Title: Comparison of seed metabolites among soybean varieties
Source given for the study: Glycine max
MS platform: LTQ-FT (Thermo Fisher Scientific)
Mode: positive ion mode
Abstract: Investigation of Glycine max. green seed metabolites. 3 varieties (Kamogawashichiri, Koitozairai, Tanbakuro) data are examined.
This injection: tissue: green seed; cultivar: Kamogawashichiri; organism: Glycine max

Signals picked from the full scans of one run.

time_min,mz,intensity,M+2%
17.82,810.386,1.2e3,-
17.86,227.126,7.3e3,-
17.86,1123.706,1.1e3,-
17.90,203.100,2.5e3,-
17.90,421.183,1.6e3,-
17.90,235.185,1.1e3,-
17.90,420.168,1.0e3,-
17.94,794.424,6.2e3,-
17.94,551.234,6.0e3,-
17.94,794.318,5.4e3,-
17.94,808.354,4.3e3,-
17.94,227.124,4.3e3,-
17.94,397.180,3.8e3,-
17.94,389.187,3.4e3,-
17.94,997.456,3.3e3,-
17.94,795.365,2.8e3,-
17.94,397.186,2.8e3,-
17.94,407.199,2.8e3,-
17.94,389.174,2.7e3,-
17.94,1004.503,2.4e3,-
17.94,227.132,2.4e3,-
17.94,227.120,2.0e3,-
17.94,1124.679,2.0e3,-
17.94,794.279,1.7e3,-
17.94,1494.856,1.7e3,-
17.94,1101.533,1.6e3,-
17.94,427.136,1.6e3,-
17.94,1118.860,1.4e3,-
17.94,420.156,1.2e3,-
17.94,203.096,1.1e3,-
17.94,203.097,1.0e3,-
17.97,777.379,7.4e3,-
17.97,406.219,5.1e3,-
17.97,227.130,5.0e3,-
17.97,389.170,3.9e3,-
17.97,406.224,3.5e3,-
17.97,389.160,3.5e3,-
17.97,389.165,2.7e3,-
17.97,448.219,2.4e3,-
17.97,389.193,2.2e3,-
17.97,406.230,2.2e3,-
17.97,434.239,2.1e3,-
17.97,377.041,1.5e3,-
17.97,406.176,1.4e3,-
17.97,609.242,1.2e3,-
18.01,729.311,4.2e3,-
18.01,1101.576,1.5e3,-
18.05,1103.704,3.4e3,-
18.05,1101.747,2.3e3,-
18.05,376.019,1.6e3,-
18.09,513.197,3.3e3,-
18.09,963.455,1.9e3,-
18.09,1102.619,1.2e3,-
18.18,391.196,8.0e3,-
18.18,506.192,5.8e3,-
18.18,408.229,3.0e3,-
18.18,229.143,2.6e3,-
18.18,408.212,2.2e3,-
18.18,378.016,1.7e3,-
18.18,391.202,1.2e3,-
18.23,408.235,1.6e3,-
18.28,559.342,8.5e2,-
18.32,536.270,4.7e3,-
18.32,469.354,2.3e3,-
18.32,551.854,1.9e3,-
18.32,236.185,1.3e3,-
18.32,585.145,1.3e3,-
18.37,380.032,7.1e3,-
18.37,936.431,7.1e3,-
18.37,387.202,5.6e3,-
18.37,571.130,4.9e3,-
18.37,624.281,2.1e3,-
18.37,1119.817,1.5e3,-
18.37,1119.782,1.3e3,-
18.37,387.189,1.2e3,-
18.41,589.250,7.0e3,-
18.41,404.228,5.0e3,-
18.41,540.612,2.2e3,-
18.41,376.019,1.5e3,-
18.41,387.193,8.8e2,-
18.46,468.150,5.0e3,-
18.46,451.109,3.2e3,-
18.46,289.071,2.5e3,-
18.46,376.032,1.6e3,-
18.46,387.208,1.4e3,-
18.46,198.185,1.3e3,-
18.46,387.213,8.8e2,-
18.50,551.352,1.4e3,-
18.55,810.850,1.2e3,-
18.60,387.165,5.7e3,-
18.60,408.223,3.1e3,-
18.60,249.206,1.3e3,-
18.60,1494.838,1.2e3,-
18.60,304.640,9.8e2,-
18.65,510.179,4.3e3,-
18.65,406.214,3.4e3,-
18.65,406.196,2.9e3,-
18.65,406.185,2.2e3,-
18.65,377.041,1.4e3,-
18.65,1139.742,1.2e3,-
18.65,378.050,8.5e2,-
18.69,541.119,2.5e3,-
18.69,1119.693,1.9e3,-
18.69,266.232,1.6e3,-
18.69,188.018,9.6e2,-
18.69,1101.825,9.2e2,-
18.74,380.032,7.2e3,-
18.78,492.208,5.8e3,-
18.78,811.925,1.3e3,-
18.78,224.186,9.4e2,-
18.83,304.641,1.0e3,-
18.87,1140.657,4.7e3,-
18.87,540.947,2.3e3,-
18.92,549.160,4.8e3,-
18.92,511.109,2.5e3,-
18.92,380.022,1.2e3,-
18.96,376.019,1.9e3,-
18.96,1118.596,9.0e2,-
19.01,550.243,2.5e3,-
19.01,810.394,1.4e3,-
19.01,188.017,8.3e2,-
19.05,1361.862,4.8e3,-
19.05,810.943,1.7e3,-
19.05,811.374,1.1e3,-
19.09,811.419,6.0e3,-
19.09,504.150,3.3e3,-
19.09,378.016,2.1e3,-
19.09,810.461,1.8e3,-
19.09,626.279,1.3e3,-
19.14,487.124,6.0e3,-
19.14,1362.029,4.7e3,-
19.14,405.176,4.6e3,-
19.14,1361.694,3.9e3,-
19.14,422.202,3.2e3,-
19.14,238.071,1.9e3,-
19.14,1102.789,1.5e3,-
19.18,1362.695,3.2e3,-
19.18,609.269,1.4e3,-
19.18,625.249,1.3e3,-
19.18,1102.579,9.5e2,-
19.18,198.185,9.4e2,-
19.23,810.872,2.1e3,-
19.23,1120.757,1.3e3,-
19.23,378.048,1.2e3,-
19.23,405.197,1.1e3,-
19.27,1393.046,2.0e3,-
19.27,1392.214,1.5e3,-
19.27,235.186,1.2e3,-
19.31,625.276,5.4e3,-
19.31,391.284,2.8e3,-
19.31,1101.785,1.9e3,-
19.36,1139.654,6.4e3,-
19.36,236.184,2.0e3,-
19.36,391.286,1.7e3,-
19.36,380.038,1.5e3,-
19.36,810.349,1.3e3,-
19.36,1139.616,1.3e3,-
19.36,1104.714,1.1e3,-
19.36,405.448,8.6e2,-
19.40,380.032,7.6e3,-
19.40,610.284,5.7e3,-
19.40,540.613,2.4e3,-
19.40,1118.813,1.9e3,-
19.40,551.352,1.8e3,-
19.40,492.191,1.7e3,-
19.40,810.963,1.4e3,-
19.40,612.210,1.4e3,-
19.40,475.198,1.2e3,-
19.44,475.191,1.9e3,-
19.44,1494.817,1.8e3,-
19.44,376.019,1.6e3,-
19.49,405.176,4.6e3,-
19.53,1025.393,2.6e3,-
19.53,492.244,2.4e3,-
19.53,235.176,2.0e3,-
19.53,622.271,2.0e3,-
19.53,1119.636,1.2e3,-
19.56,417.094,7.6e3,-
19.56,417.101,7.0e3,-
19.56,417.110,6.4e3,-
19.56,493.191,5.5e3,-
19.56,510.218,3.8e3,-
19.56,611.111,3.4e3,-
19.56,473.202,2.9e3,-
19.56,611.177,2.7e3,-
19.56,381.036,1.9e3,-
19.56,611.187,1.9e3,-
19.56,266.232,1.8e3,-
19.56,611.201,1.4e3,-
19.56,1124.710,1.2e3,-
19.60,611.135,6.5e3,-
19.60,523.145,5.5e3,-
19.60,611.123,3.6e3,-
19.60,208.557,3.5e3,-
19.63,540.170,2.1e3,-
19.63,810.828,1.1e3,-
19.67,490.228,3.9e3,-
19.67,540.612,2.4e3,-
19.71,249.206,1.6e3,-
19.76,597.121,3.0e3,-
19.76,614.160,1.0e3,-
19.79,447.101,6.9e3,-
19.79,1055.403,3.0e3,-
19.79,236.184,2.0e3,-
19.79,377.041,1.4e3,-
19.83,854.368,4.6e3,-
19.83,597.161,2.3e3,-
19.83,540.947,2.0e3,-
19.83,614.185,1.9e3,-
19.83,469.338,8.3e2,-
19.87,376.019,1.9e3,-
19.87,609.266,1.6e3,-
19.87,1146.757,1.6e3,-
19.91,188.017,8.6e2,-
19.96,584.162,3.9e3,-
19.96,1140.617,1.2e3,-
19.96,626.280,1.1e3,-
19.96,610.212,9.8e2,-
19.96,811.445,9.2e2,-
20.00,567.136,6.6e3,-
20.00,1118.773,2.3e3,-
20.00,1141.660,2.1e3,-
20.00,1118.639,1.7e3,-
20.00,235.173,1.6e3,-
20.00,1123.707,1.3e3,-
20.00,609.229,1.3e3,-
20.00,567.149,1.1e3,-
20.00,1102.536,1.1e3,-
20.04,478.221,3.9e3,-
20.04,609.243,1.1e3,-
20.04,1118.857,9.0e2,-
20.09,252.087,3.6e3,-
20.09,552.265,2.4e3,-
20.09,810.349,1.4e3,-
20.09,566.238,1.4e3,-
20.09,810.326,1.3e3,-
20.09,1139.615,1.3e3,-
20.09,810.888,9.3e2,-
20.09,189.015,8.8e2,-
20.14,811.920,2.8e3,-
20.14,609.307,2.2e3,-
20.14,610.270,2.1e3,-
20.18,540.190,4.3e3,-
20.18,1102.616,1.5e3,-
20.18,304.634,1.4e3,-
20.22,810.391,1.3e3,-
20.27,537.124,2.7e3,-
20.27,486.208,2.7e3,-
20.27,469.354,2.4e3,-
20.27,469.194,9.8e2,-
20.27,1118.598,8.5e2,-
20.31,811.376,1.1e3,-
20.31,304.637,1.0e3,-
20.36,382.113,3.4e3,-
20.36,478.222,2.2e3,-
20.36,236.184,2.1e3,-
20.36,810.898,1.6e3,-
20.40,614.120,2.8e3,-
20.40,380.022,1.6e3,-
20.40,610.259,1.2e3,-
20.40,307.086,1.1e3,-
20.40,405.197,8.7e2,-
20.44,519.095,7.0e3,-
20.44,1210.311,6.9e3,-
20.44,614.146,6.7e3,-
20.44,1193.284,6.2e3,-
20.44,597.162,6.0e3,-
20.44,391.087,4.3e3,-
20.44,298.567,2.8e3,-
20.44,307.080,2.0e3,-
20.44,307.083,1.8e3,-
20.44,298.570,1.6e3,-
20.44,1101.825,1.1e3,-
20.48,625.177,6.9e3,-
20.48,599.161,5.7e3,-
20.48,519.101,4.4e3,-
20.48,376.032,1.5e3,-
20.48,610.211,8.7e2,-
20.52,378.016,2.1e3,-
20.57,1103.672,9.9e2,-
20.61,702.227,3.4e3,-
20.66,567.113,4.3e3,-
20.66,584.174,3.5e3,-
20.70,595.166,5.1e3,-
20.70,584.186,2.5e3,-
20.70,198.185,1.0e3,-
20.75,308.116,1.6e3,-
20.75,609.269,1.5e3,-
20.75,1141.661,1.4e3,-
20.75,608.285,1.3e3,-
20.75,405.198,1.1e3,-
20.79,495.113,2.0e3,-
20.79,609.266,1.4e3,-
20.79,1119.783,1.3e3,-
20.79,1146.758,1.1e3,-
20.79,810.850,9.9e2,-
20.79,610.296,8.9e2,-
20.83,766.274,3.0e3,-
20.83,376.019,2.0e3,-
20.83,811.374,1.0e3,-
20.83,1139.615,9.4e2,-
20.83,235.187,9.2e2,-
20.88,1118.637,1.4e3,-
20.88,810.396,1.4e3,-
20.88,1101.576,1.2e3,-
20.88,553.120,1.2e3,-
20.88,716.206,1.1e3,-
20.88,380.025,1.0e3,-
20.92,379.038,3.1e3,-
20.92,378.042,2.5e3,-
20.92,540.947,1.8e3,-
20.92,1118.550,1.0e3,-
20.97,630.167,7.2e3,-
20.97,503.249,4.8e3,-
20.97,1118.778,2.3e3,-
20.97,551.352,2.1e3,-
20.97,554.130,1.8e3,-
20.97,1102.790,1.2e3,-
20.97,224.186,9.5e2,-
21.01,681.166,7.4e3,-
21.09,750.280,3.8e3,-
21.13,669.208,3.9e3,-
21.16,1171.352,5.6e3,-
21.16,503.014,1.7e3,-
21.16,1102.580,1.1e3,-
21.20,520.145,6.5e3,-
21.20,1111.393,6.1e3,-
21.20,251.547,4.3e3,-
21.20,167.703,3.9e3,-
21.20,502.617,3.8e3,-
21.20,503.158,2.8e3,-
21.20,167.701,2.3e3,-
21.20,502.635,1.9e3,-
21.20,503.038,1.8e3,-
21.20,1119.693,1.3e3,-
21.23,251.564,7.3e3,-
21.23,502.608,6.9e3,-
21.23,167.706,5.2e3,-
21.23,251.549,4.9e3,-
21.23,251.551,4.6e3,-
21.23,167.702,4.4e3,-
21.23,502.576,3.1e3,-
21.23,502.621,2.4e3,-
21.23,167.708,2.4e3,-
21.23,376.048,1.7e3,-
21.23,520.128,1.6e3,-
21.23,376.054,1.2e3,-
21.26,252.057,4.3e3,-
21.26,266.559,3.7e3,-
21.26,167.708,3.4e3,-
21.26,503.163,3.1e3,-
21.26,167.704,3.1e3,-
21.26,377.041,1.9e3,-
21.26,376.019,1.8e3,-
21.26,503.180,1.4e3,-
21.26,810.348,1.3e3,-
21.26,251.545,1.2e3,-
21.29,266.562,3.8e3,-
21.29,267.062,3.8e3,-
21.29,376.028,3.7e3,-
21.29,1494.791,3.1e3,-
21.29,534.161,3.0e3,-
21.29,267.064,2.7e3,-
21.29,378.016,2.6e3,-
21.29,503.226,1.4e3,-
21.29,1102.832,8.5e2,-
21.32,533.149,7.9e3,-
21.32,380.032,7.5e3,-
21.32,534.152,5.9e3,-
21.36,1269.615,6.3e3,-
21.36,378.039,3.7e3,-
21.39,533.202,3.1e3,-
21.39,750.279,2.0e3,-
21.39,266.233,1.8e3,-
21.39,583.129,1.5e3,-
21.39,380.021,1.2e3,-
21.42,810.441,2.2e3,-
21.42,534.205,2.2e3,-
21.42,810.393,1.3e3,-
21.42,1102.537,9.1e2,-
21.46,667.267,2.2e3,-
21.50,534.248,6.1e3,-
21.50,614.172,4.5e3,-
21.50,597.151,1.5e3,-
21.50,599.161,1.5e3,-
21.50,1118.549,1.1e3,-
21.54,450.213,4.2e3,-
21.54,503.174,3.2e3,-
21.54,597.145,2.0e3,-
21.54,1104.707,1.6e3,-
21.58,538.228,4.3e3,-
21.58,570.145,3.6e3,-
21.58,571.150,2.8e3,-
21.58,376.019,2.2e3,-
21.58,611.287,1.2e3,-
21.62,985.225,4.7e3,-
21.62,216.554,4.3e3,-
21.62,1029.251,3.4e3,-
21.62,610.211,1.4e3,-
21.62,1102.790,1.2e3,-
